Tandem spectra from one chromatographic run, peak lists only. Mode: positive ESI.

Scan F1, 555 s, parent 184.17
(167.049, 59)
(166.050, 1000)
(156.163, 61)
(155.037, 352)
(152.088, 50)
(142.880, 21)
(142.003, 155)
(137.911, 53)
(137.040, 661)
(123.899, 209)
(112.054, 33)
(102.007, 25)
(97.011, 47)
(94.967, 163)
(85.985, 42)
(82.935, 139)
(81.003, 211)
(72.880, 30)
(54.918, 20)

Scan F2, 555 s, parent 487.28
(477.917, 60)
(470.157, 381)
(469.161, 1000)
(468.265, 194)
(452.231, 125)
(451.295, 178)
(444.236, 65)
(443.140, 126)
(442.185, 98)
(441.175, 183)
(428.229, 38)
(427.195, 36)
(425.146, 56)
(424.090, 36)
(423.150, 75)
(407.179, 38)
(405.225, 65)
(397.311, 159)
(395.282, 36)
(379.336, 45)
(377.119, 31)
(152.070, 54)

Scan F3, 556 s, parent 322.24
(313.201, 56)
(305.130, 140)
(304.138, 1000)
(294.197, 41)
(290.115, 38)
(287.081, 32)
(286.168, 123)
(280.174, 26)
(278.179, 189)
(277.197, 27)
(276.214, 214)
(264.209, 27)
(262.268, 185)
(260.277, 42)
(258.215, 43)
(254.159, 31)
(252.074, 61)
(248.172, 32)
(244.016, 25)
(236.082, 31)
(222.013, 30)
(216.222, 30)

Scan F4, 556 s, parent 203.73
(189.031, 122)
(188.016, 124)
(185.990, 1000)
(185.010, 402)
(176.133, 225)
(174.997, 184)
(174.053, 44)
(172.041, 42)
(171.049, 39)
(167.948, 149)
(163.062, 90)
(162.082, 136)
(161.006, 138)
(160.011, 73)
(159.067, 62)
(158.046, 78)
(157.170, 73)
(148.049, 108)
(143.934, 87)
(135.036, 55)
(130.984, 39)
(126.012, 303)

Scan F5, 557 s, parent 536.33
(526.917, 91)
(519.103, 689)
(518.202, 1000)
(513.702, 47)
(504.037, 41)
(501.172, 92)
(500.176, 169)
(493.290, 75)
(492.082, 177)
(491.225, 74)
(490.061, 58)
(482.981, 602)
(482.186, 79)
(476.187, 40)
(475.107, 39)
(474.282, 83)
(465.116, 48)
(456.280, 46)
(406.108, 43)
(394.770, 35)
(353.249, 41)
(218.980, 46)

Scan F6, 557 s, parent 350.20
(333.093, 144)
(332.228, 1000)
(331.226, 169)
(322.094, 43)
(318.256, 38)
(317.138, 37)
(315.042, 43)
(314.146, 99)
(307.233, 33)
(306.106, 247)
(305.060, 34)
(304.156, 149)
(290.140, 62)
(289.078, 32)
(288.109, 90)
(287.197, 32)
(286.130, 45)
(276.178, 36)
(274.175, 140)
(221.040, 90)
(220.099, 778)
(178.059, 98)

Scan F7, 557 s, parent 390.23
(380.887, 25)
(373.222, 158)
(372.138, 983)
(362.250, 43)
(358.194, 32)
(355.146, 38)
(354.187, 112)
(347.161, 46)
(346.233, 293)
(344.168, 144)
(332.221, 1000)
(330.211, 71)
(328.177, 98)
(326.231, 46)
(310.112, 42)
(304.216, 61)
(302.083, 25)
(300.319, 26)
(286.215, 53)
(262.102, 30)
(232.065, 72)
(221.065, 25)

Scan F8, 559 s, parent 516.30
(507.671, 46)
(506.756, 66)
(499.159, 1000)
(498.189, 870)
(486.250, 40)
(485.334, 53)
(484.318, 46)
(481.102, 161)
(480.195, 111)
(473.400, 28)
(472.178, 171)
(471.119, 56)
(470.098, 36)
(463.197, 56)
(462.031, 29)
(457.392, 27)
(456.227, 25)
(455.324, 26)
(454.195, 76)
(445.112, 24)
(428.304, 45)
(370.156, 39)

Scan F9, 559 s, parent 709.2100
(699.552, 69)
(693.044, 35)
(692.308, 172)
(691.142, 1000)
(690.378, 340)
(687.216, 34)
(677.197, 28)
(673.138, 196)
(665.294, 232)
(664.199, 61)
(655.210, 76)
(650.819, 31)
(647.080, 84)
(630.102, 32)
(620.348, 47)
(618.595, 32)
(611.163, 50)
(604.279, 30)
(583.583, 29)
(537.137, 36)
(515.385, 35)
(428.135, 31)

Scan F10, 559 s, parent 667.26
(658.249, 115)
(657.430, 89)
(650.285, 183)
(649.172, 1000)
(648.381, 219)
(636.380, 50)
(632.236, 49)
(631.080, 62)
(630.382, 56)
(624.196, 33)
(623.216, 261)
(622.325, 72)
(621.076, 51)
(620.534, 36)
(617.004, 50)
(606.527, 30)
(605.260, 83)
(601.466, 31)
(587.474, 44)
(586.484, 46)
(561.161, 43)
(534.374, 55)

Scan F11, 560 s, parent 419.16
(409.907, 63)
(402.191, 254)
(401.153, 1000)
(400.145, 433)
(388.082, 59)
(387.198, 46)
(383.985, 41)
(383.221, 137)
(376.284, 66)
(375.209, 140)
(374.219, 139)
(373.177, 133)
(372.420, 70)
(360.167, 74)
(359.126, 44)
(358.225, 82)
(357.202, 116)
(356.238, 180)
(341.214, 41)
(335.086, 38)
(334.152, 81)
(330.200, 59)

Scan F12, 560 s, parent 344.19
(327.060, 68)
(326.118, 394)
(325.209, 25)
(316.251, 28)
(309.063, 25)
(308.188, 28)
(300.034, 102)
(299.146, 24)
(298.112, 42)
(284.088, 36)
(243.075, 141)
(215.201, 27)
(173.011, 57)
(148.031, 1000)

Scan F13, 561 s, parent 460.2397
(450.968, 41)
(443.099, 1000)
(442.261, 849)
(441.304, 243)
(432.233, 46)
(428.143, 25)
(425.011, 49)
(424.224, 120)
(417.272, 32)
(416.287, 122)
(415.151, 117)
(414.216, 74)
(406.292, 25)
(401.269, 27)
(400.379, 39)
(399.112, 36)
(398.200, 41)
(397.055, 163)
(396.265, 33)
(371.184, 32)
(356.265, 29)
(341.250, 30)

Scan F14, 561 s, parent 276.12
(259.116, 155)
(258.075, 1000)
(257.197, 178)
(248.115, 56)
(246.206, 32)
(240.072, 52)
(234.178, 37)
(232.077, 150)
(231.110, 41)
(230.088, 335)
(218.128, 35)
(217.067, 40)
(216.028, 57)
(214.131, 33)
(213.088, 52)
(206.236, 32)
(203.117, 34)
(202.081, 54)
(201.094, 35)
(192.235, 31)
(189.060, 32)
(174.942, 38)

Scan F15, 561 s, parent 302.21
(287.138, 107)
(286.118, 47)
(285.077, 259)
(284.052, 1000)
(274.042, 206)
(271.909, 53)
(270.047, 57)
(268.998, 72)
(266.226, 71)
(258.120, 174)
(257.102, 100)
(256.133, 200)
(246.188, 76)
(244.168, 75)
(243.284, 64)
(242.166, 142)
(232.147, 55)
(230.235, 53)
(220.135, 47)
(214.091, 65)
(202.041, 52)
(186.949, 47)

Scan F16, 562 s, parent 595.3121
(586.686, 24)
(585.720, 70)
(578.210, 1000)
(577.148, 660)
(576.184, 48)
(565.028, 25)
(560.460, 20)
(559.824, 25)
(559.055, 121)
(552.129, 39)
(551.255, 127)
(550.341, 57)
(549.092, 51)
(536.277, 30)
(535.162, 23)
(533.053, 21)
(532.130, 28)
(506.164, 22)
(474.351, 28)
(401.143, 27)
(400.261, 30)
(398.391, 23)

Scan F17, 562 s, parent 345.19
(336.331, 49)
(328.167, 166)
(327.153, 682)
(326.277, 221)
(317.129, 44)
(313.115, 54)
(310.103, 35)
(309.134, 91)
(301.972, 36)
(301.113, 103)
(300.118, 74)
(299.096, 119)
(298.150, 49)
(285.237, 45)
(284.107, 48)
(257.107, 40)
(244.071, 67)
(243.056, 119)
(232.140, 40)
(216.160, 30)
(149.048, 298)
(148.036, 1000)

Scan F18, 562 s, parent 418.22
(409.180, 30)
(401.077, 258)
(400.118, 1000)
(399.206, 112)
(389.166, 33)
(383.007, 87)
(382.224, 136)
(375.208, 57)
(374.208, 163)
(373.097, 81)
(372.194, 114)
(360.209, 32)
(359.204, 37)
(358.166, 99)
(357.177, 60)
(356.172, 364)
(354.227, 31)
(344.208, 35)
(334.267, 45)
(328.195, 30)
(260.286, 55)
(242.164, 60)

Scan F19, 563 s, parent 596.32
(587.601, 38)
(586.945, 169)
(580.136, 36)
(579.167, 763)
(578.199, 1000)
(577.546, 141)
(576.836, 66)
(567.933, 31)
(564.227, 31)
(561.128, 53)
(560.195, 116)
(554.129, 29)
(553.361, 88)
(552.334, 147)
(551.257, 75)
(550.332, 41)
(548.220, 29)
(542.848, 70)
(542.042, 46)
(541.526, 37)
(535.169, 36)
(534.290, 91)

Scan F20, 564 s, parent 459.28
(442.170, 262)
(441.156, 1000)
(440.290, 552)
(424.183, 102)
(423.262, 97)
(416.269, 57)
(415.174, 659)
(414.264, 137)
(413.205, 99)
(397.227, 133)
(396.401, 68)
(371.144, 455)
(353.056, 208)
(327.120, 188)
(309.029, 251)
(283.167, 113)
(265.096, 344)
(239.076, 98)
(221.022, 393)
(176.983, 797)
(174.955, 71)
(132.994, 447)

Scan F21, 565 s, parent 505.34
(488.100, 56)
(487.107, 151)
(469.166, 29)
(461.190, 30)
(460.191, 718)
(459.187, 1000)
(416.288, 21)
(415.177, 33)
(371.234, 39)
(353.069, 25)
(309.034, 23)
(265.028, 28)
(177.078, 38)

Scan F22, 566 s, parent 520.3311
(511.747, 28)
(503.153, 257)
(502.194, 1000)
(501.578, 79)
(488.155, 26)
(485.083, 64)
(484.181, 106)
(477.202, 29)
(476.367, 160)
(475.248, 28)
(474.154, 43)
(467.023, 42)
(466.114, 24)
(461.247, 25)
(459.169, 648)
(458.159, 78)
(392.165, 33)

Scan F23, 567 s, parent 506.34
(496.708, 57)
(489.069, 474)
(488.149, 1000)
(475.116, 41)
(474.060, 51)
(471.163, 64)
(470.359, 135)
(469.835, 39)
(463.384, 88)
(462.214, 145)
(461.207, 910)
(460.101, 550)
(459.072, 67)
(452.940, 34)
(452.339, 38)
(445.215, 44)
(444.193, 116)
(432.204, 34)
(417.432, 31)
(373.159, 32)
(355.157, 30)
(177.180, 33)

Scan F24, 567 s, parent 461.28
(451.965, 104)
(444.144, 588)
(443.127, 1000)
(442.149, 433)
(425.307, 163)
(418.218, 81)
(417.170, 244)
(416.222, 277)
(415.204, 176)
(400.243, 104)
(399.177, 80)
(398.297, 89)
(372.191, 184)
(355.125, 80)
(354.149, 139)
(310.080, 85)
(266.066, 91)
(265.069, 81)
(222.080, 80)
(178.033, 108)
(176.976, 245)
(133.114, 109)

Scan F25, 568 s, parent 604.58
(595.854, 62)
(595.274, 37)
(594.698, 51)
(588.118, 40)
(587.248, 711)
(586.135, 1000)
(576.157, 34)
(574.357, 34)
(572.162, 43)
(569.017, 165)
(568.158, 166)
(561.424, 125)
(560.089, 147)
(558.151, 121)
(555.149, 40)
(551.193, 67)
(543.204, 47)
(542.266, 68)
(530.155, 44)
(526.091, 38)
(524.123, 41)
(477.289, 41)

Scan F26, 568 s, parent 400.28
(391.772, 32)
(390.981, 28)
(383.070, 277)
(382.167, 1000)
(372.100, 59)
(368.286, 31)
(365.029, 87)
(364.107, 117)
(357.259, 61)
(356.211, 162)
(355.067, 146)
(354.126, 132)
(340.305, 50)
(339.288, 29)
(338.277, 51)
(312.300, 34)
(297.082, 30)
(271.247, 30)
(260.151, 339)
(229.039, 264)
(201.069, 69)
(172.084, 166)

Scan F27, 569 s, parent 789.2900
(779.746, 251)
(771.816, 369)
(771.068, 1000)
(770.433, 395)
(767.023, 115)
(759.447, 70)
(754.153, 114)
(753.112, 637)
(752.137, 156)
(750.967, 97)
(750.126, 104)
(745.469, 259)
(744.404, 227)
(743.225, 98)
(735.170, 220)
(727.333, 125)
(714.356, 135)
(709.216, 155)
(701.156, 86)
(684.398, 110)
(566.229, 75)
(493.389, 83)

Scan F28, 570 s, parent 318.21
(318.212, 669)
(308.924, 31)
(301.146, 115)
(300.134, 1000)
(290.176, 67)
(288.124, 28)
(285.986, 36)
(282.102, 97)
(276.096, 39)
(274.113, 151)
(273.140, 58)
(272.122, 153)
(260.107, 36)
(259.081, 30)
(258.210, 109)
(256.230, 52)
(244.034, 28)
(232.158, 33)
(214.109, 904)
(176.189, 31)
(172.134, 164)
(158.064, 33)

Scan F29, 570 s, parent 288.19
(271.099, 108)
(270.094, 1000)
(269.082, 26)
(260.156, 36)
(256.154, 33)
(252.290, 20)
(246.066, 38)
(245.110, 22)
(244.130, 90)
(243.229, 44)
(242.725, 22)
(242.151, 516)
(228.030, 63)
(214.061, 84)
(200.055, 233)
(198.063, 65)
(175.067, 46)
(172.083, 76)
(134.030, 56)

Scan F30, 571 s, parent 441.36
(431.946, 42)
(424.192, 690)
(423.093, 1000)
(414.142, 71)
(412.176, 32)
(409.034, 59)
(406.143, 88)
(405.149, 157)
(398.234, 116)
(397.188, 192)
(396.136, 111)
(395.080, 112)
(382.328, 69)
(381.294, 72)
(380.264, 95)
(379.239, 105)
(378.175, 39)
(369.187, 34)
(362.217, 31)
(328.153, 51)
(295.123, 56)
(290.218, 47)

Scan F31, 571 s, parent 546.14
(529.235, 103)
(528.137, 1000)
(527.279, 129)
(511.047, 32)
(510.079, 78)
(509.224, 32)
(502.166, 37)
(501.200, 46)
(500.156, 63)
(484.201, 34)
(483.299, 30)
(482.167, 32)

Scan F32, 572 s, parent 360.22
(343.095, 461)
(342.097, 1000)
(341.225, 208)
(332.189, 77)
(328.166, 51)
(325.054, 96)
(324.157, 130)
(317.176, 91)
(316.190, 160)
(315.200, 131)
(314.143, 198)
(306.235, 56)
(301.202, 42)
(300.145, 105)
(299.129, 42)
(298.176, 81)
(296.308, 64)
(286.217, 43)
(274.277, 71)
(272.006, 53)
(245.211, 80)
(216.069, 39)

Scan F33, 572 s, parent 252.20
(243.056, 28)
(234.975, 196)
(234.075, 1000)
(223.986, 118)
(221.118, 22)
(217.135, 42)
(216.145, 32)
(210.140, 44)
(208.984, 29)
(208.220, 22)
(207.043, 42)
(206.111, 204)
(204.976, 65)
(199.075, 34)
(196.000, 21)
(193.031, 36)
(192.117, 111)
(178.102, 33)
(165.068, 25)
(99.960, 24)

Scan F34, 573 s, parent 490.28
(473.196, 1000)
(472.270, 406)
(471.301, 61)
(458.108, 26)
(455.040, 109)
(454.097, 67)
(446.189, 61)
(445.225, 26)
(444.115, 32)
(429.247, 22)
(427.119, 22)
(367.065, 26)

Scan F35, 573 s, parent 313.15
(296.089, 1000)
(295.089, 235)
(277.121, 30)
(269.116, 41)
(267.118, 36)
(264.171, 23)
(166.001, 341)
(148.932, 165)
(148.018, 47)

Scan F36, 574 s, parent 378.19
(368.892, 31)
(361.191, 202)
(360.147, 1000)
(359.165, 163)
(342.184, 64)
(334.213, 60)
(333.202, 40)
(332.124, 63)
(318.169, 30)
(316.119, 35)
(314.175, 25)
(288.103, 34)

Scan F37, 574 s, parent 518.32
(508.900, 90)
(501.149, 333)
(500.224, 1000)
(486.171, 36)
(483.001, 99)
(482.197, 115)
(475.234, 53)
(474.266, 181)
(473.155, 724)
(472.052, 82)
(460.379, 41)
(459.284, 33)
(458.133, 41)
(456.306, 102)
(455.106, 87)
(439.046, 28)
(390.155, 35)
(384.979, 47)
(371.138, 34)
(279.017, 39)
(235.163, 32)
(191.022, 38)

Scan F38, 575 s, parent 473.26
(463.887, 100)
(456.140, 337)
(455.143, 1000)
(454.213, 369)
(442.227, 35)
(441.128, 54)
(438.088, 68)
(437.158, 149)
(436.224, 45)
(430.223, 55)
(429.224, 141)
(428.200, 121)
(427.174, 127)
(412.219, 41)
(411.209, 75)
(391.141, 45)
(385.180, 45)
(382.212, 36)
(367.147, 40)
(345.174, 47)
(279.054, 37)
(234.965, 46)

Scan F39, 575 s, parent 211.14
(205.068, 165)
(194.089, 384)
(193.040, 1000)
(188.020, 128)
(183.082, 864)
(181.119, 41)
(178.998, 59)
(175.185, 99)
(169.157, 190)
(168.172, 37)
(167.170, 69)
(166.089, 162)
(165.062, 106)
(155.058, 136)
(153.071, 32)
(150.962, 32)
(141.048, 58)
(138.081, 76)
(126.928, 63)
(125.035, 37)
(85.976, 225)
(69.909, 349)

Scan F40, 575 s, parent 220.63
(206.040, 53)
(204.141, 150)
(203.051, 907)
(202.074, 1000)
(193.072, 231)
(192.065, 140)
(191.014, 77)
(190.222, 47)
(179.014, 116)
(178.008, 224)
(177.062, 111)
(176.036, 84)
(175.010, 134)
(174.145, 101)
(165.088, 83)
(164.124, 75)
(163.053, 59)
(161.075, 48)
(159.118, 44)
(149.954, 150)
(149.069, 53)
(147.003, 43)

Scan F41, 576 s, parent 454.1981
(437.190, 90)
(436.237, 405)
(435.194, 121)
(419.176, 62)
(418.252, 162)
(411.240, 91)
(410.152, 429)
(400.162, 50)
(393.146, 220)
(392.137, 1000)
(348.134, 52)
(335.206, 41)
(334.194, 140)
(288.223, 48)
(276.173, 84)
(263.108, 77)
(262.045, 88)
(260.090, 32)
(248.030, 60)
(220.140, 221)
(178.098, 48)
(176.084, 44)

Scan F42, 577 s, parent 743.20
(733.411, 106)
(726.790, 58)
(726.120, 309)
(725.156, 1000)
(724.351, 696)
(711.000, 52)
(710.226, 65)
(707.247, 153)
(706.291, 214)
(703.178, 57)
(700.133, 51)
(699.390, 180)
(698.443, 99)
(682.818, 62)
(681.204, 178)
(679.107, 54)
(667.087, 57)
(663.369, 90)
(661.006, 96)
(641.832, 53)
(609.161, 54)
(536.230, 66)

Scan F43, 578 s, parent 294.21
(277.101, 216)
(276.120, 650)
(259.106, 1000)
(258.210, 746)
(250.095, 47)
(249.108, 142)
(248.152, 133)
(247.128, 52)
(241.071, 273)
(234.063, 46)
(232.090, 53)
(231.088, 219)
(223.116, 67)
(217.112, 94)
(213.111, 180)
(203.039, 42)
(199.070, 160)
(189.083, 53)
(185.057, 42)
(179.065, 62)
(175.039, 49)
(161.068, 46)

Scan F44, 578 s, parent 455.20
(438.165, 188)
(437.184, 459)
(436.261, 367)
(419.166, 82)
(418.222, 254)
(412.164, 188)
(411.229, 200)
(410.149, 490)
(400.266, 102)
(394.199, 499)
(393.246, 385)
(392.178, 1000)
(334.243, 206)
(288.281, 79)
(276.093, 103)
(263.145, 121)
(262.123, 121)
(248.041, 85)
(221.082, 53)
(220.080, 288)
(178.108, 73)
(176.089, 66)

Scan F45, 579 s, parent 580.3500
(571.091, 82)
(563.138, 278)
(562.136, 1000)
(556.892, 48)
(548.038, 58)
(544.946, 120)
(544.116, 165)
(537.304, 58)
(536.206, 200)
(535.159, 55)
(534.278, 37)
(527.082, 757)
(519.192, 46)
(518.308, 58)
(500.174, 80)
(491.166, 32)
(452.121, 40)
(439.001, 77)
(353.219, 48)
(351.052, 35)
(333.120, 34)
(262.967, 34)

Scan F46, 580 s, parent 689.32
(679.698, 76)
(673.555, 39)
(672.175, 240)
(671.147, 1000)
(670.275, 367)
(654.204, 64)
(653.091, 138)
(646.453, 40)
(645.717, 90)
(644.967, 201)
(644.065, 73)
(643.227, 112)
(642.598, 48)
(627.014, 69)
(625.265, 52)
(615.242, 37)
(562.776, 42)
(561.260, 67)
(541.538, 45)
(526.562, 48)
(492.259, 78)
(251.045, 37)

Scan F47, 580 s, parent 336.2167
(319.115, 44)
(318.142, 1000)
(300.207, 106)
(292.135, 56)
(290.183, 113)
(276.173, 29)
(272.232, 161)
(234.026, 23)

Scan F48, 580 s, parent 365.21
(348.172, 484)
(347.107, 945)
(346.290, 317)
(337.186, 69)
(333.041, 80)
(329.086, 120)
(328.174, 38)
(322.278, 116)
(321.168, 1000)
(320.213, 142)
(319.096, 191)
(309.151, 87)
(305.123, 44)
(304.228, 54)
(303.207, 56)
(282.075, 90)
(281.215, 946)
(232.055, 50)
(231.083, 675)
(187.089, 175)
(175.068, 59)
(147.068, 267)

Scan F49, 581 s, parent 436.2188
(419.107, 222)
(418.177, 879)
(417.253, 180)
(404.186, 29)
(400.128, 109)
(392.237, 134)
(391.161, 53)
(390.216, 85)
(377.171, 31)
(376.283, 54)
(375.173, 172)
(374.220, 53)
(373.071, 28)
(363.064, 1000)
(356.215, 38)
(345.082, 40)
(319.135, 27)
(240.993, 36)
(170.023, 354)
(168.040, 74)
(143.063, 46)
(126.028, 203)

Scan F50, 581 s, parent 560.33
(551.406, 41)
(543.178, 1000)
(542.171, 539)
(541.184, 25)
(528.221, 33)
(525.088, 77)
(524.130, 107)
(517.358, 41)
(516.283, 102)
(515.154, 27)
(514.221, 37)
(499.147, 45)
(498.271, 34)
(480.209, 28)
(455.118, 27)
(429.192, 32)

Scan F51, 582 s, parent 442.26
(433.398, 38)
(425.119, 250)
(424.222, 1000)
(423.222, 82)
(410.135, 27)
(407.005, 45)
(406.323, 101)
(399.125, 28)
(398.107, 81)
(397.137, 45)
(396.185, 72)
(389.134, 33)
(382.364, 23)
(380.256, 44)
(378.109, 24)
(290.231, 99)

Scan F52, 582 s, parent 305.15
(296.081, 47)
(288.142, 82)
(287.104, 725)
(286.167, 169)
(277.068, 58)
(275.156, 182)
(273.153, 31)
(270.209, 31)
(269.093, 47)
(263.063, 32)
(262.167, 30)
(261.101, 75)
(260.140, 77)
(259.123, 169)
(258.237, 35)
(246.221, 38)
(245.184, 102)
(244.206, 66)
(233.104, 27)
(231.116, 31)
(206.232, 35)
(205.028, 1000)

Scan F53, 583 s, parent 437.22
(420.126, 326)
(419.090, 1000)
(418.226, 349)
(405.146, 54)
(402.124, 43)
(401.157, 93)
(400.240, 49)
(394.224, 49)
(393.176, 115)
(392.147, 83)
(391.178, 114)
(376.228, 224)
(375.203, 126)
(374.333, 44)
(364.041, 217)
(363.120, 272)
(311.176, 156)
(310.168, 44)
(171.047, 55)
(170.054, 184)
(168.144, 39)
(126.015, 76)

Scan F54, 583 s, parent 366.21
(349.167, 444)
(348.135, 1000)
(347.219, 167)
(339.237, 36)
(338.277, 35)
(334.204, 49)
(330.968, 60)
(330.134, 81)
(323.067, 35)
(322.169, 172)
(321.157, 291)
(320.147, 153)
(319.214, 40)
(306.137, 127)
(282.192, 71)
(281.138, 209)
(236.158, 42)
(235.096, 52)
(232.196, 63)
(231.053, 120)
(187.073, 49)
(147.001, 57)

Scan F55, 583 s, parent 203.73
(189.062, 170)
(188.194, 104)
(186.930, 164)
(186.024, 1000)
(185.091, 498)
(176.124, 304)
(175.091, 312)
(171.992, 78)
(168.040, 229)
(162.057, 231)
(161.055, 184)
(159.951, 57)
(159.031, 125)
(158.116, 126)
(157.048, 151)
(148.056, 72)
(147.061, 81)
(145.908, 64)
(143.979, 73)
(137.956, 83)
(133.048, 86)
(126.003, 495)

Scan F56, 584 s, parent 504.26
(495.061, 40)
(487.133, 1000)
(486.169, 515)
(472.029, 25)
(468.952, 44)
(468.050, 54)
(460.141, 75)
(459.265, 62)
(458.178, 45)
(451.021, 22)
(444.160, 24)
(443.394, 20)
(442.305, 35)
(441.024, 241)
(424.249, 25)
(411.080, 27)
(385.174, 23)
(367.192, 25)
(323.033, 38)
(279.117, 43)
(235.165, 54)
(177.105, 28)

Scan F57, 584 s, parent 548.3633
(531.137, 114)
(530.124, 314)
(513.159, 39)
(512.122, 36)
(504.384, 70)
(503.116, 1000)
(502.189, 22)
(486.315, 31)
(485.099, 20)
(459.111, 44)
(415.199, 39)
(353.071, 21)
(308.986, 36)
(265.033, 35)
(221.083, 23)
(176.956, 40)

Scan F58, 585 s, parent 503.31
(494.848, 45)
(493.958, 105)
(486.125, 425)
(485.141, 1000)
(467.215, 148)
(459.167, 534)
(458.265, 61)
(457.145, 80)
(441.400, 51)
(415.178, 327)
(397.097, 127)
(371.086, 80)
(353.145, 107)
(327.222, 122)
(309.049, 202)
(283.076, 88)
(265.065, 259)
(223.240, 52)
(220.972, 251)
(219.214, 47)
(176.996, 458)
(175.023, 61)

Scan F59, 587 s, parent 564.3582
(554.985, 50)
(547.183, 184)
(546.175, 1000)
(545.336, 59)
(532.124, 29)
(529.136, 61)
(528.361, 72)
(521.273, 35)
(520.218, 147)
(519.314, 64)
(518.325, 29)
(510.860, 60)
(504.199, 40)
(503.189, 925)
(502.147, 56)
(483.344, 20)
(437.194, 20)
(246.899, 20)

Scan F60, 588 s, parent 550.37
(533.159, 75)
(532.134, 182)
(531.251, 25)
(515.121, 23)
(514.288, 28)
(506.249, 28)
(505.276, 292)
(504.212, 1000)
(503.319, 119)
(460.314, 32)
(416.195, 31)
(220.930, 21)

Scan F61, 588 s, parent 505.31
(496.397, 52)
(495.699, 59)
(488.091, 382)
(487.117, 1000)
(473.035, 80)
(470.067, 86)
(469.195, 174)
(462.276, 54)
(461.208, 200)
(460.319, 95)
(459.133, 87)
(446.301, 33)
(445.169, 50)
(443.132, 69)
(442.368, 77)
(417.171, 88)
(378.195, 39)
(373.210, 37)
(372.198, 38)
(310.127, 40)
(222.040, 38)
(176.963, 63)

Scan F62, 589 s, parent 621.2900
(611.779, 36)
(604.237, 230)
(603.292, 1000)
(602.460, 106)
(586.133, 41)
(585.313, 137)
(577.327, 136)
(576.327, 31)
(575.034, 58)
(560.242, 53)
(559.269, 78)
(549.380, 66)
(500.179, 90)
(426.146, 221)
(318.143, 40)
(305.132, 55)
(304.052, 72)
(303.151, 58)
(301.072, 50)
(259.167, 48)
(257.192, 32)
(245.186, 49)

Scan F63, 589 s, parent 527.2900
(525.678, 59)
(518.860, 33)
(518.293, 72)
(517.727, 106)
(510.156, 250)
(509.184, 1000)
(508.423, 286)
(495.122, 45)
(492.177, 66)
(491.008, 231)
(490.262, 43)
(484.094, 68)
(483.256, 145)
(482.197, 105)
(481.184, 80)
(467.325, 69)
(466.113, 50)
(465.382, 60)
(464.101, 37)
(447.292, 42)
(437.839, 39)
(381.182, 40)

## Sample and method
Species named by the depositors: Coral reef sea water
Instrument: 7T LTQ FT Ultra, Thermo Fisher Scientific
Treatment: off reef seawater
Material: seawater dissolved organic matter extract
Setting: near-shore hard bottom reef
Method: reverse phase LC, positive ESI, FT-ICR
Data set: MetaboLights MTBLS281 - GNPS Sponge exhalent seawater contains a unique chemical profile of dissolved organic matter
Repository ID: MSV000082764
